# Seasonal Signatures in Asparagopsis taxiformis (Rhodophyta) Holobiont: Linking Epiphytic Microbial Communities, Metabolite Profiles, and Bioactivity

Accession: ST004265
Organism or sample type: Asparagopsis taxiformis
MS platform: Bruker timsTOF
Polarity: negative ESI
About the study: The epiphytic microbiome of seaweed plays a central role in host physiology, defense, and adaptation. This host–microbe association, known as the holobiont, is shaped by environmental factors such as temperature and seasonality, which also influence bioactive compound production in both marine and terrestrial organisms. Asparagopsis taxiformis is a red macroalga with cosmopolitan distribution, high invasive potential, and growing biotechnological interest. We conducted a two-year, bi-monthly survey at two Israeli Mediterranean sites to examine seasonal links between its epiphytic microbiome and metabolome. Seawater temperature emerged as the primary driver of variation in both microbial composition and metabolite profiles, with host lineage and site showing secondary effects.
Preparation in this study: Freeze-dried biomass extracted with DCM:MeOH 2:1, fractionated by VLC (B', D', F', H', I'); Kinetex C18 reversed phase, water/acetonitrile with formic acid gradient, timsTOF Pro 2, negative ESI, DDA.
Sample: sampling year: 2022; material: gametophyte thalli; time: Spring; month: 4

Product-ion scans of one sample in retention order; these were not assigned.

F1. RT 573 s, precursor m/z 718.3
<pre>
1) 312.3:100
2) 126.9:22
3) 313.3:14
4) 281.3:13
5) 351.5:12
6) 514.3:10
7) 284.3:10
</pre>

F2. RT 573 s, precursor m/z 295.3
<pre>
1) 295.3:100
</pre>

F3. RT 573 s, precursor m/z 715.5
<pre>
1) 126.9:100
</pre>

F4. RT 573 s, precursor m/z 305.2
<pre>
1) 305.3:100
2) 289.2:33
3) 219.1:29
4) 305.2:21
5) 220.1:12
6) 126.9:12
7) 219.2:9
</pre>

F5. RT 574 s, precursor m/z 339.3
<pre>
1) 339.3:100
2) 281.2:6
</pre>

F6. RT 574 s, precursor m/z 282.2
<pre>
1) 282.2:100
2) 237.2:29
3) 255.2:20
4) 201.1:14
</pre>

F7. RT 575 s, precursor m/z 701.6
<pre>
1) 641.6:100
2) 642.6:50
3) 643.6:11
4) 312.3:9
5) 313.3:5
6) 126.9:4
7) 516.3:2
8) 314.3:2
9) 312.6:2
10) 476.3:2
11) 540.3:2
12) 643.5:2
13) 642.3:1
14) 643.5:1
15) 497.3:1
</pre>

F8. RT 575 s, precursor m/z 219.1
<pre>
1) 219.1:100
</pre>

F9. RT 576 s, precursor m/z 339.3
<pre>
1) 339.3:100
2) 295.3:2
3) 339.2:2
</pre>

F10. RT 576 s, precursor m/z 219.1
<pre>
1) 219.1:100
</pre>

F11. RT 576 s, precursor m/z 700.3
<pre>
1) 641.6:100
2) 642.6:27
3) 312.3:18
4) 496.3:6
5) 126.9:5
6) 540.3:3
7) 313.3:2
8) 516.3:2
9) 456.3:2
10) 476.3:2
11) 642.4:2
12) 113.0:2
13) 551.6:2
14) 313.2:2
15) 641.5:1
</pre>

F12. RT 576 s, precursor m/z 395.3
<pre>
1) 117.0:100
</pre>

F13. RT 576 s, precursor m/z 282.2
<pre>
1) 282.2:100
2) 281.9:21
3) 237.2:17
</pre>

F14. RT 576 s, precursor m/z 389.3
<pre>
1) 329.3:100
2) 330.3:44
3) 330.3:42
</pre>

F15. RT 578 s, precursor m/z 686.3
<pre>
1) 641.6:100
2) 642.6:27
3) 126.9:23
4) 312.3:10
5) 315.3:6
6) 299.2:6
7) 562.2:6
8) 391.0:5
</pre>

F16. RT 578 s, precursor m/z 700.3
<pre>
1) 641.6:100
2) 312.3:43
3) 642.6:26
4) 313.3:8
5) 476.3:5
6) 496.3:5
7) 456.3:5
8) 126.9:4
9) 516.3:4
10) 477.3:3
11) 265.0:3
12) 313.2:2
13) 643.6:2
14) 245.0:2
15) 642.1:2
16) 315.2:2
17) 641.5:2
18) 643.2:2
</pre>

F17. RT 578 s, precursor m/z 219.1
<pre>
1) 219.1:100
</pre>

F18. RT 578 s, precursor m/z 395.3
<pre>
1) 117.0:100
2) 100.0:88
3) 177.1:59
</pre>

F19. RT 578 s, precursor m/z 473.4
<pre>
1) 473.4:100
2) 219.1:13
</pre>

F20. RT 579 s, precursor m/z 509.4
<pre>
1) 363.2:100
2) 509.3:90
3) 509.4:77
</pre>

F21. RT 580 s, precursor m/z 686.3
<pre>
1) 641.6:100
2) 642.6:41
3) 312.3:29
4) 126.9:24
5) 302.2:9
6) 299.2:8
7) 119.0:8
8) 534.3:8
9) 516.3:7
</pre>

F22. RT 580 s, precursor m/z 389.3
<pre>
1) 329.3:100
2) 295.3:71
</pre>

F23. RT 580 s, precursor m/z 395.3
<pre>
1) 117.0:100
2) 118.7:63
</pre>

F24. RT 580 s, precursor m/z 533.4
<pre>
1) 473.4:100
2) 474.4:37
3) 126.9:14
4) 533.4:8
5) 475.4:8
6) 457.4:3
7) 219.1:3
8) 474.3:2
</pre>

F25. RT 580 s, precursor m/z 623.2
<pre>
1) 295.3:100
2) 126.9:35
3) 293.2:16
</pre>

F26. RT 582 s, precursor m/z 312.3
<pre>
1) 221.1:100
</pre>

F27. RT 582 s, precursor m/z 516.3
<pre>
1) 126.9:100
</pre>

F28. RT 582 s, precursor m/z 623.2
<pre>
1) 295.3:100
2) 533.3:25
3) 116.9:24
4) 293.2:22
5) 126.9:17
6) 293.2:15
</pre>

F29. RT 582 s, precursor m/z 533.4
<pre>
1) 473.4:100
2) 474.4:43
3) 475.4:13
4) 533.4:5
5) 392.4:2
6) 468.2:2
</pre>

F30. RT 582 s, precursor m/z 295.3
<pre>
1) 295.3:100
2) 221.2:3
</pre>

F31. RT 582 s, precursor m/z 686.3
<pre>
1) 641.6:100
2) 312.3:30
3) 126.9:24
4) 642.6:17
5) 496.3:9
6) 299.2:7
7) 642.6:6
8) 214.0:5
9) 179.0:5
10) 477.3:5
</pre>

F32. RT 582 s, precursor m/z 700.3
<pre>
1) 641.6:100
2) 312.3:51
3) 642.6:31
4) 313.3:11
5) 476.3:7
6) 496.3:7
7) 456.3:5
8) 516.3:4
9) 416.3:3
10) 314.3:3
11) 305.0:2
12) 477.3:2
13) 305.0:2
14) 560.3:2
15) 265.0:2
16) 641.6:2
17) 437.3:2
18) 540.3:2
</pre>

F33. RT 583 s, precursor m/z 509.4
<pre>
1) 509.3:100
2) 126.9:49
</pre>

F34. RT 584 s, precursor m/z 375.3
<pre>
1) 281.2:100
</pre>

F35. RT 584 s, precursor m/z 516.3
<pre>
1) 126.9:100
</pre>

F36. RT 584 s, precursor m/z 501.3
<pre>
1) 339.3:100
2) 126.9:30
</pre>

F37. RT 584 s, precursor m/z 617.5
<pre>
1) 601.5:100
2) 531.4:94
3) 363.2:88
4) 617.5:46
5) 602.5:40
6) 126.9:32
7) 532.4:24
8) 116.9:23
9) 283.3:22
10) 365.2:21
11) 603.4:20
12) 603.4:18
13) 533.4:15
</pre>

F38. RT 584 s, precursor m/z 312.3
<pre>
1) 126.9:100
</pre>

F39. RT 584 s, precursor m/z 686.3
<pre>
1) 641.6:100
2) 126.9:32
3) 642.6:22
4) 312.3:18
5) 313.3:11
6) 499.0:10
7) 496.3:9
8) 299.2:7
9) 391.0:6
10) 134.9:6
11) 170.9:6
12) 516.3:6
13) 535.4:5
14) 641.5:5
15) 111.0:5
</pre>

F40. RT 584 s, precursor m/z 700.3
<pre>
1) 641.6:100
2) 312.3:38
3) 642.6:26
4) 476.3:10
5) 496.3:10
6) 313.3:9
7) 516.3:6
8) 497.3:4
9) 126.9:3
10) 517.3:3
11) 540.3:3
12) 370.3:2
13) 369.3:2
14) 426.3:2
15) 456.3:2
16) 305.0:2
17) 265.0:2
18) 231.8:2
</pre>

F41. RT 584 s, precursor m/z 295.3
<pre>
1) 295.3:100
</pre>

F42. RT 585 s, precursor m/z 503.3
<pre>
1) 339.3:100
2) 161.1:61
</pre>

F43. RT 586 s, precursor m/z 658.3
<pre>
1) 126.9:100
2) 307.2:58
</pre>

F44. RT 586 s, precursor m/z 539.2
<pre>
1) 126.9:100
2) 385.3:93
3) 442.3:30
4) 386.3:25
</pre>

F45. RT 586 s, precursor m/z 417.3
<pre>
1) 255.2:100
</pre>

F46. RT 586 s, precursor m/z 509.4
<pre>
1) 433.3:100
2) 126.9:88
3) 363.2:77
4) 509.3:68
</pre>

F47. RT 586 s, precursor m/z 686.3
<pre>
1) 641.6:100
2) 642.6:47
3) 126.9:38
4) 312.3:30
5) 313.3:11
6) 476.3:11
7) 641.9:9
8) 299.2:8
9) 265.0:7
10) 496.3:7
</pre>

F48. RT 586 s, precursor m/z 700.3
<pre>
1) 641.6:100
2) 312.3:45
3) 642.6:30
4) 313.3:14
5) 516.3:10
6) 476.3:9
7) 477.3:6
8) 496.3:6
9) 456.3:5
10) 126.9:4
11) 643.6:4
12) 369.3:2
13) 540.3:2
14) 229.1:2
15) 285.0:2
16) 517.3:2
17) 457.3:2
18) 641.5:2
</pre>

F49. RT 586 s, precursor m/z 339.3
<pre>
1) 339.3:100
2) 339.4:2
3) 321.3:1
</pre>

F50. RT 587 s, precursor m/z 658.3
<pre>
1) 126.9:100
2) 284.3:70
3) 312.3:70
</pre>

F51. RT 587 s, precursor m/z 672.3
<pre>
1) 284.3:100
2) 339.3:88
3) 126.9:77
4) 340.3:76
5) 285.3:48
6) 285.3:41
7) 488.3:34
8) 448.2:29
9) 593.3:22
10) 468.2:21
11) 429.2:21
12) 218.0:20
13) 398.2:18
14) 341.3:17
15) 611.3:17
16) 467.8:15
</pre>

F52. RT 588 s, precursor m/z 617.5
<pre>
1) 601.5:100
2) 363.2:96
3) 531.4:73
4) 617.5:29
5) 126.9:29
6) 532.4:28
7) 364.2:28
8) 602.5:25
9) 533.4:23
10) 601.4:16
</pre>

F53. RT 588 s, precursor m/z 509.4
<pre>
1) 509.3:100
2) 126.9:84
3) 509.4:66
4) 166.1:64
</pre>

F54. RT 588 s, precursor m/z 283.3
<pre>
1) 283.3:100
2) 136.0:19
</pre>

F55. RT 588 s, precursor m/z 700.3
<pre>
1) 641.6:100
2) 312.3:48
3) 642.6:24
4) 516.3:7
5) 313.3:6
6) 496.3:6
7) 476.3:5
8) 456.3:4
9) 497.3:4
10) 477.3:3
11) 517.3:3
12) 126.9:2
13) 436.3:2
14) 305.0:2
15) 643.6:1
16) 312.3:1
17) 241.7:1
18) 369.3:1
</pre>

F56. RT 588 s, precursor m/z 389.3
<pre>
1) 329.3:100
2) 138.0:41
3) 295.3:40
</pre>

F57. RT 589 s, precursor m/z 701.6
<pre>
1) 641.6:100
2) 642.6:54
3) 312.3:33
4) 643.6:13
5) 313.3:8
6) 516.3:7
7) 496.3:4
8) 456.3:4
9) 426.3:3
10) 329.3:2
11) 641.6:2
12) 476.3:2
13) 126.9:2
14) 126.9:2
15) 260.1:2
16) 642.1:1
17) 701.5:1
18) 477.3:1
</pre>

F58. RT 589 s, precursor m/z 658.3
<pre>
1) 126.9:100
2) 284.3:53
3) 313.3:32
</pre>

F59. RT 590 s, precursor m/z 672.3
<pre>
1) 284.3:100
2) 340.3:69
3) 126.9:62
4) 339.3:46
5) 468.2:43
6) 116.9:35
7) 285.3:30
8) 448.2:29
9) 230.0:29
10) 428.2:23
11) 315.2:19
12) 604.5:17
13) 220.1:17
14) 448.3:17
15) 305.0:16
16) 670.6:16
17) 285.3:16
18) 488.3:16
</pre>

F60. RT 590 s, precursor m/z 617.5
<pre>
1) 601.5:100
2) 363.2:61
3) 126.9:41
4) 531.4:39
5) 532.4:27
6) 617.5:27
7) 602.5:24
8) 364.2:23
9) 363.2:11
10) 533.4:9
11) 603.5:8
</pre>
